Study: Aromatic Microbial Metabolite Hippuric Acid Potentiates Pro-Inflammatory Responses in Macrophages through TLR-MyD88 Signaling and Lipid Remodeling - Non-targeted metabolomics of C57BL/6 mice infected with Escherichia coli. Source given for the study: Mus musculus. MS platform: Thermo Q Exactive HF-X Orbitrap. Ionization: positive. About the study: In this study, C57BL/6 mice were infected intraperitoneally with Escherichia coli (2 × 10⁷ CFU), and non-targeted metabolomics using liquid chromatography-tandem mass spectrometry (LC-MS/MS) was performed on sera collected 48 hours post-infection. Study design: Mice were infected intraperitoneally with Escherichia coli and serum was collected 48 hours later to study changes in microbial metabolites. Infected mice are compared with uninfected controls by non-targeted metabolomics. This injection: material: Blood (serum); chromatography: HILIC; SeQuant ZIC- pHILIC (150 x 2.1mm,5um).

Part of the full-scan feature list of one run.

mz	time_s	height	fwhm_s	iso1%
212.0907	10	2.8e5	13	-
83.0606	17	1.3e6	5	-
124.0972	19	2.7e6	30	-
105.1107	22	1.1e5	36	-
212.0906	23	3.2e5	5	-
105.0701	23	1.9e5	19	-
146.0816	25	1.1e5	56	-
146.1179	26	1.1e5	45	-
118.0866	27	3.5e6	26	-
83.0606	29	1.5e6	99	-
190.1079	30	3.5e6	20	-
149.1177	30	2.1e6	8	-
61.0400	30	1.9e6	5	-
314.1796	34	1.1e5	67	-
249.2065	35	1.1e5	22	-
105.0700	39	1.5e5	17	-
118.0866	41	3.2e6	5	-
212.0902	41	3.3e5	31	-
313.9838	41	1.2e5	56	-
118.0866	44	3.3e6	30	-
406.2231	44	1.1e5	23	-
208.1913	46	1.1e5	52	-
332.1498	46	1.0e5	55	-
212.0899	47	3.1e5	24	-
212.1000	48	5.1e5	22	-
244.2276	50	1.1e5	34	-
61.0400	51	2.3e6	35	-
163.0394	52	1.1e5	44	-
114.0940	54	1.7e5	24	-
105.0701	54	1.6e5	8	-
86.0967	56	1.1e5	65	-
105.1107	56	1.0e5	16	-
59.0607	57	1.2e6	10	-
212.1285	57	1.2e5	28	-
204.0880	59	1.1e5	25	-
152.1285	60	4.9e6	33	-
131.0707	60	1.0e5	50	-
114.0938	63	2.6e5	10	-
336.1810	63	1.0e5	35	-
141.1138	65	5.3e6	28	-
